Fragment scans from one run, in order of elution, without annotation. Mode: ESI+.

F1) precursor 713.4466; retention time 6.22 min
713.443 100
711.396 1
507.272 1
277.213 1
184.074 1
177.119 1

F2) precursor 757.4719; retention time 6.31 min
757.471 100
622.023 1
529.234 1
480.267 1
427.175 1
344.219 1
306.122 1
278.223 1
276.237 1
234.194 1
184.076 2
184.055 2
170.076 1
140.045 1

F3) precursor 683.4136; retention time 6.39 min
681.418 100
617.363 8
495.257 11
451.224 17
407.199 10
363.180 7
292.241 10
291.231 23
289.188 7
283.172 10
247.205 29
232.128 12
221.139 10
210.113 10
203.112 7
188.100 12
177.111 26
175.098 9
166.088 16
144.072 12
133.086 36
121.064 9

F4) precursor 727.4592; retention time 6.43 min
727.460 100
542.491 1

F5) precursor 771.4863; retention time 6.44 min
771.486 100
133.087 1

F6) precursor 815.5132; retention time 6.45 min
815.513 100
184.075 1

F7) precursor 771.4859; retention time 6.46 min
771.486 100

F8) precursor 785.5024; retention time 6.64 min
785.503 100
666.489 1
184.073 3

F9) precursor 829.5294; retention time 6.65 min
829.529 100
184.077 1

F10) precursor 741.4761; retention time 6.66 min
741.475 100

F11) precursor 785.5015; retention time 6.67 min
785.503 100
184.072 2

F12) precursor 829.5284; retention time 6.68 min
829.529 100
261.223 1
184.074 1

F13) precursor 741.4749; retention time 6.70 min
741.475 100

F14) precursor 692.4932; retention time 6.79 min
692.484 13
622.018 9
349.271 11
305.245 73
303.273 10
287.238 22
262.221 20
261.221 100
221.155 9
221.132 9
209.116 27
207.134 12
193.117 11
191.101 10
184.071 37
177.109 49
165.088 27
149.093 11
147.079 21
135.074 9
133.083 54
121.064 24

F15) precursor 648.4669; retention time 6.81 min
648.468 19
349.271 13
306.248 13
305.245 100
303.257 12
287.236 12
262.223 17
261.221 69
253.137 14
235.130 11
221.137 16
209.116 20
191.102 11
184.073 38
177.115 42
177.071 10
165.092 38
149.097 26
147.083 24
135.081 17
133.086 68
121.065 44

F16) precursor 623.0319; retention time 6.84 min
623.032 100
558.014 41
541.001 15
540.002 96
539.917 12
478.978 7
477.992 41
475.993 28
457.970 7
455.987 18
415.972 21
413.978 16
395.963 6
393.965 23
353.956 7
351.962 10
331.953 14
311.942 6
289.943 9
289.907 5
287.947 8
269.927 6

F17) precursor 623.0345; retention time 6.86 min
623.032 97
559.019 6
558.015 36
541.009 12
540.007 100
478.981 6
477.993 37
475.990 31
457.982 11
455.987 19
415.974 13
413.979 18
395.967 6
394.974 5
393.970 30
353.956 7
352.951 5
351.960 9
331.955 16
329.955 5
290.922 5
289.942 8

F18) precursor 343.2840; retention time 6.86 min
341.248 12
283.263 8
265.274 15
265.247 8
264.268 66
264.208 8
256.265 7
185.067 6
184.072 100
183.102 5
181.063 6
168.942 5
125.000 9
119.084 6

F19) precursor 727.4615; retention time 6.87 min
727.463 100
725.565 12
725.513 5
725.436 6
725.316 2
668.492 4
667.474 11
667.391 3
666.484 32
666.376 3
544.492 4
543.486 17
542.491 42
542.349 3
521.510 3
520.504 3
425.201 2
335.990 2
280.251 3
184.073 10
146.982 28
104.112 3

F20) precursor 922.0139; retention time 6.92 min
922.014 100
918.610 3
790.004 5
725.540 6
677.892 4
667.508 3
666.509 5
462.147 3
425.203 3
301.138 23
301.060 4
300.043 3
211.033 4

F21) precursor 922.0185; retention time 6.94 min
922.017 100
919.511 7
808.553 4
726.551 5
725.591 5
725.540 6
725.497 5
677.968 4
666.481 11
542.502 7
387.053 4
308.009 5
303.230 5
301.137 24
292.149 4
231.094 4

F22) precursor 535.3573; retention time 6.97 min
535.360 100
421.210 5
418.177 3
362.197 3
303.172 5
194.941 5
171.070 3
157.053 3
148.002 4
134.978 3
127.034 4

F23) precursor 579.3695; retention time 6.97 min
579.373 100
577.828 4
577.357 7
576.369 6
453.122 4
379.258 6
190.020 4
184.074 9

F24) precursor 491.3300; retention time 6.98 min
491.331 100
184.073 14
140.049 5
115.040 7

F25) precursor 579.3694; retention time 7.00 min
301.139 100
252.263 47
184.073 62
149.097 54

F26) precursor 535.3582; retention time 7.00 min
535.351 100
421.214 5
359.255 4
310.927 4
157.028 4
135.002 5
107.080 5

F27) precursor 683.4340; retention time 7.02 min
683.435 100
681.415 11
681.365 5
681.280 2
259.105 2
258.047 2
218.082 2
184.076 3
175.033 3

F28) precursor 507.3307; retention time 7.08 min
507.328 100
505.298 6
505.228 1
458.699 2
454.225 2
453.209 6
381.187 4
375.156 4
319.111 3
250.944 2
243.122 3
216.099 2
184.079 2
171.067 2
171.034 2
148.113 1
127.037 4

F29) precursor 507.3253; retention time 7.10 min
507.326 100
505.322 12
505.194 2
453.211 4
434.145 2
382.198 2
381.161 3
376.168 2
368.224 2
319.256 2
319.104 3
271.151 2
264.286 3
263.182 2
243.967 2
241.109 2
214.941 2
184.080 4
177.092 2
127.034 3
126.007 2
111.039 3

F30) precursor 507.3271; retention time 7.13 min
507.327 100
505.314 12
505.192 2
422.226 2
421.232 3
397.161 3
381.189 4
311.743 2
274.015 3
259.113 2
257.003 2
256.064 2
256.002 2
242.916 2
233.101 2
232.097 2
184.076 2
184.036 2
155.073 3
127.046 2
111.042 3

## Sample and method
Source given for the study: animalia
Acquired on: maXis
Preparation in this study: Bile extracts, positive mode LC-MS/MS on a Bruker maXis instrument.
Sample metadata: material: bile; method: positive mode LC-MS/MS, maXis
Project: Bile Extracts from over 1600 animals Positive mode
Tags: Bile Acids, Animals, Bile Salts
MassIVE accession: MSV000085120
